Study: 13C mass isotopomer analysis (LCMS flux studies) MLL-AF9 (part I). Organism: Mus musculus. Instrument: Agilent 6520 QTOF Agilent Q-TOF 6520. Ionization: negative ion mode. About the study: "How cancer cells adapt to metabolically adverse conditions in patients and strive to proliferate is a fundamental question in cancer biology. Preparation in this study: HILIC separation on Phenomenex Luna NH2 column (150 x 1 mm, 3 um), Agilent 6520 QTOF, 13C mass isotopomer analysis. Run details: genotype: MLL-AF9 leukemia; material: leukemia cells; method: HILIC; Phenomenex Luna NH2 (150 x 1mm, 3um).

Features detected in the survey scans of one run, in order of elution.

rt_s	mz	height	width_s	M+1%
228	247.169	3.0e3	20	-
228	209.154	2.7e3	18	-
228	237.183	1.5e3	9	-
229	211.133	2.4e3	19	-
229	229.199	1.5e3	5	-
229	401.048	1.3e3	32	-
229	464.350	1.2e3	20	-
230	325.170	3.2e3	33	18
230	815.547	2.4e3	42	-
230	168.065	2.1e3	37	-
230	847.640	1.5e3	21	-
231	481.256	3.8e3	21	-
231	225.183	3.3e3	12	-
231	269.213	3.0e3	23	-
231	482.273	1.2e3	17	-
231	284.092	1.2e3	7	-
232	229.147	2.1e3	17	-
232	705.990	1.8e3	12	-
232	465.345	1.8e3	20	-
232	251.132	1.5e3	14	-
233	487.398	2.9e3	36	-
233	694.476	1.4e3	32	-
233	176.044	1.4e3	133	-
233	411.256	1.2e3	16	-
234	353.338	1.5e3	31	-
234	93.034	1.3e3	68	-
234	181.063	1.2e3	47	-
235	295.223	4.1e3	23	-
235	257.174	3.1e3	27	-
235	239.061	1.2e3	22	-
236	299.200	5.2e3	17	30
236	297.169	4.3e3	26	23
236	780.518	3.2e3	29	45
236	301.215	2.1e3	23	-
236	236.170	1.5e3	8	-
237	693.472	2.7e3	33	-
237	193.158	2.5e3	28	-
237	712.478	1.4e3	12	-
238	451.163	1.6e3	38	-
238	705.616	1.4e3	20	-
238	296.229	1.2e3	24	-
239	329.151	4.1e3	27	-
239	272.102	2.2e3	62	-
239	701.587	2.1e3	52	-
239	223.027	2.0e3	31	-
239	312.158	1.9e3	35	-
239	151.041	1.6e3	14	-
239	265.173	1.3e3	13	-
240	197.153	2.0e3	31	-
240	188.044	1.8e3	37	-
240	236.175	1.7e3	15	-
240	824.529	1.5e3	10	-
240	390.304	1.4e3	53	-
241	295.219	4.2e3	8	-
241	722.505	2.3e3	42	-
241	136.016	1.4e3	19	-
241	358.132	1.2e3	37	-
242	221.153	3.5e3	24	-
242	236.104	3.1e3	26	-
242	225.170	1.6e3	9	-
242	330.153	1.2e3	11	-
243	224.164	4.9e3	25	-
243	212.088	2.5e3	35	-
243	699.339	1.4e3	24	-
244	220.146	2.5e3	25	-
244	408.156	2.3e3	58	-
244	215.125	1.7e3	15	-
244	842.535	1.5e3	30	-
245	185.153	3.9e3	27	16
245	334.082	1.8e3	42	-
245	287.100	1.6e3	39	-
245	132.091	1.5e3	33	-
246	211.077	2.4e3	30	-
246	279.200	2.0e3	8	-
246	806.538	1.5e3	45	-
247	721.500	5.6e3	39	-
247	660.200	2.5e3	55	-
247	527.144	2.2e3	52	-
247	629.518	1.4e3	10	-
247	239.064	1.3e3	17	-
247	134.892	1.2e3	10	-
248	272.229	1.3e3	25	-
248	702.595	1.2e3	17	-
249	545.451	2.4e3	41	-
249	702.587	1.4e3	31	-
249	181.066	1.3e3	11	-
251	793.307	2.4e3	62	-
251	89.024	1.2e3	35	-
252	800.548	2.0e3	95	-
252	399.049	1.8e3	6	28
252	674.513	1.7e3	29	-
252	243.061	1.5e3	23	-
252	621.288	1.5e3	31	-
252	368.358	1.4e3	8	-
253	544.449	5.7e3	44	-
253	253.144	5.1e3	29	24
253	271.226	4.9e3	28	-
253	279.199	2.1e3	13	-
253	138.020	2.0e3	17	-
253	568.492	1.8e3	41	-
253	313.235	1.5e3	43	-
253	539.322	1.5e3	40	-
253	311.111	1.2e3	21	-
254	627.517	1.7e3	18	-
254	543.103	1.6e3	44	40
254	239.127	1.4e3	27	-
255	467.155	4.7e3	11	-
255	661.198	1.4e3	48	-
256	799.546	3.7e3	38	-
256	602.233	1.5e3	59	-
256	630.531	1.2e3	20	-
257	539.140	2.1e3	46	43
257	901.544	1.9e3	61	59
257	853.275	1.3e3	57	-
257	700.525	1.2e3	44	-
258	209.151	3.5e3	43	-
258	286.100	3.1e3	62	-
258	236.176	1.6e3	9	-
258	211.130	1.2e3	9	-
259	659.197	4.2e3	55	-
259	347.095	1.5e3	15	-
259	463.142	1.3e3	50	-
259	703.552	1.3e3	49	-
259	419.088	1.2e3	8	-
260	719.215	2.6e3	55	60
260	393.366	1.7e3	35	-
260	553.192	1.5e3	53	47
261	345.100	4.3e3	32	-
261	463.313	1.4e3	15	-
261	311.216	1.2e3	10	-
261	419.083	1.2e3	18	-
262	345.094	3.8e3	8	-
262	211.082	2.8e3	17	-
262	841.550	1.6e3	13	-
262	347.091	1.4e3	22	-
262	767.516	1.4e3	19	-
263	359.116	5.1e3	69	34
263	223.029	1.8e3	25	-
263	794.309	1.7e3	64	-
263	213.148	1.6e3	14	-
263	275.053	1.6e3	43	-
263	313.181	1.3e3	8	-
264	687.551	1.7e3	10	-
265	627.509	2.2e3	30	-
265	171.011	1.7e3	27	-
266	480.176	3.1e3	53	-
266	368.360	2.6e3	32	-
266	315.250	1.6e3	16	-
267	187.132	1.8e3	33	-
267	481.172	1.5e3	53	-
267	166.030	1.5e3	26	-
267	138.019	1.2e3	61	-
268	877.542	1.7e3	49	58
268	199.168	1.6e3	41	-
268	653.537	1.4e3	33	-
268	349.079	1.3e3	20	-
269	601.232	4.1e3	65	-
270	704.615	3.5e3	61	47
270	351.219	1.9e3	34	-
272	851.530	1.7e3	35	-
272	227.200	1.7e3	95	-
274	213.148	1.7e3	22	-
274	388.817	1.5e3	12	-
274	236.181	1.4e3	24	-
274	679.525	1.3e3	23	-
274	594.509	1.2e3	25	44
275	629.512	1.5e3	37	-
275	503.096	1.4e3	55	-
275	760.523	1.3e3	44	-
275	369.220	1.2e3	16	-
277	501.414	5.4e3	32	-
277	335.220	2.1e3	22	-
277	291.099	1.8e3	35	-
277	207.011	1.6e3	21	-
278	818.533	4.5e3	29	-
278	716.441	3.0e3	30	-
279	271.105	5.4e3	7	-
279	74.007	3.5e3	28	-
279	239.128	1.6e3	11	-
279	679.532	1.4e3	26	-
279	667.187	1.2e3	20	-
280	792.517	4.3e3	61	45
280	479.368	3.2e3	34	-
280	502.418	2.1e3	31	-
280	327.034	1.5e3	30	-
280	365.249	1.2e3	12	-
281	570.466	4.0e3	48	41
281	717.436	3.0e3	31	44
281	391.049	2.3e3	32	-
282	879.559	2.5e3	41	52
282	815.559	2.3e3	37	-
282	173.116	2.1e3	37	-
282	535.218	2.1e3	20	39
282	620.482	2.0e3	19	55
282	903.558	1.9e3	43	55
282	855.504	1.7e3	37	-
282	753.507	1.7e3	8	-
282	388.822	1.5e3	17	-
282	117.034	1.5e3	14	-
283	752.515	3.7e3	34	50
283	779.500	2.4e3	41	-
283	724.505	1.9e3	39	56
283	831.503	1.9e3	47	55
283	727.997	1.8e3	8	-
283	786.511	1.8e3	31	-
283	966.993	1.4e3	6	-
284	371.065	2.6e3	35	-
284	867.546	2.1e3	15	-
284	678.555	1.3e3	24	-
285	369.067	5.7e3	32	-
285	805.489	3.6e3	47	54
285	780.507	2.3e3	29	45
285	572.464	1.7e3	41	-
285	284.264	1.3e3	13	-
285	787.528	1.2e3	36	-
286	249.113	2.1e3	19	-
286	171.058	1.8e3	30	-
287	321.074	2.2e3	40	-
287	154.946	1.4e3	79	-
288	881.521	4.1e3	44	-
288	620.478	2.0e3	20	-
288	327.030	1.7e3	11	-
288	855.494	1.3e3	18	-
289	147.044	3.8e3	27	-
289	847.644	3.2e3	81	-
289	778.525	2.8e3	40	-
289	907.536	1.8e3	16	64
289	726.502	1.3e3	18	-
290	849.643	1.8e3	55	-
290	548.463	1.6e3	53	-
290	239.127	1.3e3	6	-
290	547.463	1.2e3	82	-
291	171.100	2.8e3	62	-
291	824.549	1.8e3	36	-
291	907.540	1.4e3	43	86
292	795.499	4.5e3	50	-
292	271.099	3.8e3	10	-
292	842.539	3.3e3	37	-
292	882.524	2.1e3	46	-
292	826.558	1.8e3	50	-
292	811.475	1.3e3	41	-
293	848.645	1.9e3	73	-
293	844.557	1.3e3	20	-
294	866.579	1.8e3	18	-
294	345.095	1.5e3	9	-
294	277.153	1.4e3	37	-
295	796.503	2.4e3	48	-
295	117.033	1.5e3	17	-
295	370.073	1.3e3	25	-
297	137.023	1.8e3	32	-
298	61.988	3.7e3	27	-
298	871.687	1.8e3	73	-
298	818.630	1.3e3	17	-
299	129.088	3.1e3	14	-
299	864.575	2.9e3	47	-
300	396.086	3.2e3	19	-
300	760.544	1.2e3	24	-
301	797.512	4.8e3	51	-
301	572.462	1.2e3	9	-
302	705.988	3.9e3	4	-
302	865.577	1.8e3	52	-
302	145.085	1.4e3	51	-
303	468.152	2.7e3	33	-
303	598.478	1.3e3	48	-
303	397.090	1.2e3	23	-
304	596.479	2.2e3	55	-
305	707.592	4.4e3	29	47
305	750.529	4.1e3	77	-
305	117.074	1.6e3	31	-
305	573.480	1.4e3	36	-
305	844.554	1.2e3	14	-
306	597.481	1.6e3	20	-
307	723.506	1.4e3	55	-
308	130.083	2.1e3	28	-
309	546.127	2.2e3	25	43
309	751.533	2.1e3	80	-
310	662.227	2.2e3	20	48
311	867.551	2.3e3	48	84
312	798.514	2.6e3	63	58
312	686.475	2.0e3	85	-
313	698.555	1.3e3	64	-
314	239.076	2.6e3	17	-
314	662.225	1.5e3	9	-
314	804.547	1.4e3	63	-
314	758.568	1.3e3	74	-
314	657.276	1.3e3	57	-
314	886.551	1.2e3	28	-
315	546.458	2.9e3	91	-
316	619.287	5.3e3	54	36
317	388.822	1.2e3	5	-
318	778.532	1.8e3	19	-
321	689.554	2.5e3	57	-
321	718.438	1.4e3	24	-
322	321.078	2.2e3	57	-
322	649.297	1.6e3	30	-
322	628.540	1.5e3	107	-
322	752.539	1.4e3	18	-
324	598.306	2.5e3	59	-
324	445.130	1.9e3	107	-
324	572.294	1.2e3	9	-
325	595.287	2.5e3	32	40
325	261.053	1.2e3	12	-
326	131.070	5.7e3	57	-
328	271.152	1.3e3	8	-
329	690.526	1.9e3	31	-
329	777.548	1.6e3	80	-
329	395.091	1.4e3	57	-
329	204.983	1.4e3	28	-
330	778.547	1.3e3	34	-
331	266.054	1.6e3	31	-
331	394.279	1.3e3	56	-
332	264.057	3.6e3	35	-
333	169.006	5.4e3	35	-
333	572.288	2.2e3	17	-
333	559.467	1.3e3	24	-
334	239.073	2.4e3	33	-
334	781.490	1.6e3	88	-
335	797.528	2.3e3	36	-
335	386.824	1.2e3	27	-
336	98.007	1.8e3	28	-
336	629.510	1.2e3	32	-
337	239.074	2.9e3	46	-
337	214.064	1.5e3	32	-
337	801.559	1.5e3	101	-
337	271.147	1.4e3	7	-
337	800.536	1.3e3	19	-
337	467.165	1.3e3	11	-
338	377.084	1.3e3	82	-
339	558.464	3.3e3	46	38
339	867.567	1.6e3	11	-
339	211.077	1.5e3	12	-
340	743.516	3.1e3	34	-
340	345.104	2.0e3	14	-
340	386.819	1.3e3	15	-
344	223.025	1.3e3	8	-
345	841.578	4.4e3	48	-
345	690.525	1.5e3	21	-
345	480.176	1.3e3	18	-
346	771.526	1.5e3	44	-
347	256.234	1.6e3	90	-
348	360.119	1.2e3	42	-
349	826.478	2.6e3	25	-
349	871.567	1.3e3	12	-
350	467.168	1.4e3	14	-
350	157.085	1.3e3	32	-
352	713.496	1.4e3	80	-
352	687.521	1.2e3	7	-
353	824.479	3.2e3	61	56
355	717.524	2.9e3	59	-
355	866.587	2.8e3	57	-
355	422.792	1.4e3	135	-
356	871.676	1.2e3	7	-
357	211.079	1.8e3	15	-
358	886.558	1.6e3	28	-
358	629.498	1.5e3	6	-
359	826.490	2.5e3	12	-
359	386.823	1.4e3	107	-
359	281.246	1.2e3	38	-
360	844.557	3.7e3	41	-
360	585.336	2.5e3	62	-
362	345.108	2.6e3	22	-
362	595.286	2.3e3	32	-
363	712.491	2.8e3	85	-
363	286.099	2.1e3	67	-
364	762.543	1.9e3	12	-
364	211.080	1.5e3	6	-
364	848.639	1.2e3	12	-
365	956.974	2.4e3	365	-
365	601.232	1.7e3	112	35
366	870.559	2.9e3	93	-
366	836.532	1.3e3	64	-
367	821.547	2.2e3	8	-
367	826.476	2.1e3	11	-
367	867.577	1.8e3	33	-
367	392.821	1.3e3	19	-
367	793.308	1.3e3	66	-
367	569.274	1.2e3	45	-
368	860.537	5.4e3	107	-
369	704.617	3.8e3	88	-
369	467.166	1.8e3	8	-
369	199.168	1.6e3	157	-
370	588.475	1.4e3	60	-
371	390.824	1.9e3	188	-
372	115.071	4.8e3	49	-
372	583.323	1.5e3	31	40
372	644.595	1.3e3	77	-
373	872.575	1.3e3	18	-
374	480.174	1.5e3	84	-
375	826.512	1.8e3	8	-
376	845.589	2.3e3	29	-
376	705.620	2.2e3	70	-
376	871.571	2.1e3	27	-
377	209.071	1.3e3	4	-
378	466.172	4.3e3	119	-
378	743.538	3.8e3	71	-
378	211.077	1.8e3	12	-
378	227.200	1.6e3	123	-
379	705.992	3.8e3	4	-
379	572.290	2.5e3	29	-
380	130.084	1.6e3	4	-
